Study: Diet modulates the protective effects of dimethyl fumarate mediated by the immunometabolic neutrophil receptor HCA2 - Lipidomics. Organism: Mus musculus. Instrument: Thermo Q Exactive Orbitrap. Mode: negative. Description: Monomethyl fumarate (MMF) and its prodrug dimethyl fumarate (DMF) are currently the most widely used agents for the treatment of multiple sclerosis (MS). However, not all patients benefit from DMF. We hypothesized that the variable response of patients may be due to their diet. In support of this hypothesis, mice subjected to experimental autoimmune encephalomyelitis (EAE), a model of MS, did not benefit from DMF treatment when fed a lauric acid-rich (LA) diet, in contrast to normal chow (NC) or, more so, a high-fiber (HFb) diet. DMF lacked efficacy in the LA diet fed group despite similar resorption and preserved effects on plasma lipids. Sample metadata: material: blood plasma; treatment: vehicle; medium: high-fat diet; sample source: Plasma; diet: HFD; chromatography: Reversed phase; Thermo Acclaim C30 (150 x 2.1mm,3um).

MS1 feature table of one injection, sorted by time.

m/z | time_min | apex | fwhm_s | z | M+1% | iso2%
1368.6722 | 17.61 | 3.7e4 | 10 | 1 | 76 | -
632.6398 | 17.61 | 3.4e4 | 8 | - | - | -
678.6458 | 17.64 | 1.3e5 | 10 | 1 | 50 | -
1123.7898 | 17.64 | 1.2e5 | 19 | 1 | 73 | 35
1054.7491 | 17.64 | 1.0e5 | 14 | 1 | 74 | -
900.7128 | 17.64 | 7.3e4 | 23 | 1 | 60 | -
1060.7768 | 17.64 | 6.7e4 | 17 | 1 | 61 | -
1190.7232 | 17.64 | 4.9e4 | 14 | - | - | -
651.5409 | 17.64 | 4.3e4 | 10 | - | - | -
1258.7112 | 17.64 | 3.9e4 | 13 | - | - | -
986.7646 | 17.68 | 5.2e5 | 14 | 1 | 65 | -
1048.7661 | 17.68 | 9.1e4 | 12 | 1 | 61 | -
1122.7358 | 17.68 | 5.7e4 | 14 | - | - | -
1004.7759 | 17.68 | 4.0e4 | 13 | 1 | 62 | -
902.6323 | 17.68 | 3.4e4 | 8 | 1 | 61 | -
834.6450 | 17.70 | 1.4e5 | 12 | 1 | 49 | -
1009.8037 | 17.70 | 7.6e4 | 15 | 1 | 48 | -
1059.7691 | 17.70 | 4.9e4 | 16 | - | - | -
626.3641 | 17.70 | 3.9e4 | 12 | - | - | -
982.7991 | 17.74 | 1.0e5 | 10 | 1 | 61 | 20
1149.8044 | 17.74 | 7.3e4 | 26 | 1 | 66 | 36
720.6561 | 17.74 | 6.4e4 | 11 | 1 | 53 | -
674.6497 | 17.74 | 3.9e4 | 8 | - | - | -
682.6401 | 17.78 | 4.0e5 | 10 | 1 | 47 | -
636.6341 | 17.78 | 2.4e5 | 10 | 1 | 46 | 11
786.6433 | 17.78 | 2.0e5 | 15 | 1 | 50 | 15
652.6293 | 17.78 | 1.5e5 | 10 | 1 | 51 | -
672.6113 | 17.78 | 1.3e5 | 10 | 1 | 49 | 35
699.6303 | 17.78 | 1.2e5 | 10 | 1 | 43 | -
669.6200 | 17.78 | 5.0e4 | 11 | - | - | -
854.6322 | 17.78 | 4.4e4 | 15 | 1 | 39 | -
642.6005 | 17.78 | 3.9e4 | 10 | - | - | -
1038.8640 | 17.78 | 3.7e4 | 8 | 1 | 65 | -
606.6229 | 17.78 | 3.5e4 | 10 | - | - | -
936.7482 | 17.80 | 7.2e4 | 12 | 1 | 61 | -
1036.7778 | 17.86 | 7.9e4 | 39 | - | - | -
743.6547 | 17.86 | 4.2e4 | 15 | - | - | -
736.6863 | 17.86 | 4.0e4 | 7 | - | - | -
1035.7671 | 17.86 | 3.8e4 | 18 | - | - | -
680.6591 | 17.89 | 2.0e5 | 13 | 1 | 44 | -
